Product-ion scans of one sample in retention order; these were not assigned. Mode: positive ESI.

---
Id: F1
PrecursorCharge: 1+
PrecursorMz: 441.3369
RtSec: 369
mz: [69.071,81.070,83.086,93.070,95.086,107.086,109.102,119.086,121.102,123.117,133.101,135.117,147.117,149.133,153.091,159.117,161.133,163.149,167.107,173.133,187.148,189.164,195.138,203.143,205.159,217.159,235.169,423.327]
intensity: [332,416,297,325,914,501,827,403,572,312,509,415,370,358,999,416,423,295,951,394,595,355,597,309,296,377,355,761]

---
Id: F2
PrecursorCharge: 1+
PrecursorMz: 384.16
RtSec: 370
mz: [71.050,227.070,229.086,253.086,256.109,265.086,267.102,268.073,268.109,269.117,280.109,281.081,281.117,283.060,283.096,293.081,295.097,296.104,297.111,299.128,310.083,311.091,323.164,324.099,325.107,339.159,352.130,367.154]
intensity: [185,116,87,114,104,87,168,77,98,265,128,440,187,114,101,257,84,202,109,79,101,999,175,884,412,659,87,170]

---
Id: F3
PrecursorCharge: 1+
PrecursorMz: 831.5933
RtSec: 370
mz: [100.112,339.264,360.262,361.246,366.237,378.273,432.319,473.346,478.325,479.329,491.355,503.357,504.359,543.424,544.428,587.414,588.417,605.425,658.488,704.493,705.496,717.524]
intensity: [89,63,22,105,23,123,73,23,280,51,22,204,29,206,44,700,132,38,78,999,256,22]

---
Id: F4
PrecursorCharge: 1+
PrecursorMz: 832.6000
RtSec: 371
mz: [100.112,252.157,339.264,340.269,360.261,361.245,362.249,366.236,378.273,379.276,432.321,433.323,478.325,479.330,491.354,503.357,504.357,543.425,544.429,587.415,588.418,589.416,605.429,658.486,659.494,704.494,705.496,706.501]
intensity: [169,27,99,28,33,155,36,39,136,49,118,40,330,121,26,253,86,236,116,782,438,35,50,96,61,999,792,119]

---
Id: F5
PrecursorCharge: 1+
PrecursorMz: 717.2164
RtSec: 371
mz: [50.946,85.990,117.888,157.120,173.102,226.005,320.164,350.349,355.402,456.070,551.846,600.243,717.214]
intensity: [46,45,50,51,53,44,45,47,53,53,57,50,999]

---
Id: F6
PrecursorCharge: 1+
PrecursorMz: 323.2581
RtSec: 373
mz: [67.055,69.034,69.070,81.070,83.086,93.070,95.086,97.065,105.070,107.086,109.101,119.086,121.101,123.117,133.101,135.117,137.132,139.112,147.117,149.132,151.111,159.116,161.133,163.148,173.133,179.143,199.148,213.164]
intensity: [54,61,151,202,70,122,233,95,65,172,193,86,276,166,74,107,57,999,86,162,80,56,126,50,47,50,50,53]

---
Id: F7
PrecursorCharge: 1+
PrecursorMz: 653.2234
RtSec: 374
mz: [119.049,165.055,179.071,363.086,381.096,423.107,424.111,427.156,437.125,441.117,455.148,456.154,473.160,483.142,487.174,497.158,505.184,515.170,516.176,519.128,533.182,534.188,543.166,547.198,557.179,575.191,576.194,593.202]
intensity: [54,174,148,144,130,555,90,91,84,172,261,72,178,53,271,113,53,999,215,109,470,91,59,99,63,548,133,190]

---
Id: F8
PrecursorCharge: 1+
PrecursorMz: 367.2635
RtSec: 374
mz: [67.055,69.071,81.070,93.070,95.086,105.070,107.086,109.101,117.070,119.086,121.101,123.117,135.117,147.117,159.117,161.132,163.075,163.148,173.133,199.148,203.106,205.122,239.180,243.138,245.153,321.258,324.099,367.263]
intensity: [183,166,999,270,492,338,323,250,181,294,394,293,222,161,430,536,184,415,191,188,238,830,185,221,253,533,257,329]

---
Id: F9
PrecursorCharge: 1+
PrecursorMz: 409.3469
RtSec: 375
mz: [69.071,81.070,93.070,95.086,105.070,107.086,109.102,119.086,121.101,123.117,133.101,135.081,135.117,145.101,147.117,149.133,159.117,161.133,163.112,163.148,173.133,175.148,177.164,187.148,189.164,203.143,203.180,205.159]
intensity: [177,413,280,799,186,501,838,416,999,256,693,234,412,153,343,242,177,325,210,299,156,281,242,278,312,177,343,551]

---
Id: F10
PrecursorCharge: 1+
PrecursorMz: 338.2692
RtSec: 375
mz: [57.071,60.045,64.096,67.055,69.071,71.086,81.070,83.086,93.070,95.086,97.102,107.086,109.102,116.972,121.101,123.117,135.117,140.107,142.159,166.123,207.099,261.221,278.248,296.258,297.261,310.274,320.259,338.269]
intensity: [54,72,84,121,98,73,197,71,72,205,57,88,110,50,107,52,75,125,106,52,70,142,289,999,102,55,57,92]

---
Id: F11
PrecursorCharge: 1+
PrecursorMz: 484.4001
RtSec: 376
mz: [55.055,57.071,69.071,81.070,83.086,86.097,93.070,95.086,97.102,107.086,109.102,111.081,119.086,121.101,123.117,132.102,135.117,137.096,137.133,147.117,149.132,151.148,163.148,165.127,165.164,177.128,177.164,205.159]
intensity: [155,107,481,274,240,921,113,999,423,238,694,119,76,320,350,745,231,75,281,91,181,113,108,97,87,111,131,108]

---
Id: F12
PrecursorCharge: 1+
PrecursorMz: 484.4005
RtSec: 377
mz: [55.055,57.071,69.071,81.071,83.086,86.097,87.100,93.070,95.086,96.090,97.102,107.086,109.102,110.105,111.081,111.117,121.102,123.117,132.102,135.117,137.133,147.117,149.133,151.148,163.148,165.128,177.164,205.159]
intensity: [154,111,511,283,265,955,96,107,999,99,409,261,710,85,132,85,319,328,695,252,270,84,186,121,110,83,130,102]

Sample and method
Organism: Euphorbiaceae
MS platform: Q-Exactive Plus
Preparation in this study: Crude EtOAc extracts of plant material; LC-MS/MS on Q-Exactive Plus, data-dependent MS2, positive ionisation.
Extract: ethyl acetate
Setting: New Caledonia
Method: Q-Exactive Plus, ddMS2, positive mode
Material: plant crude extract
Project: New Caledonian Euphorbiaceae part2
Repository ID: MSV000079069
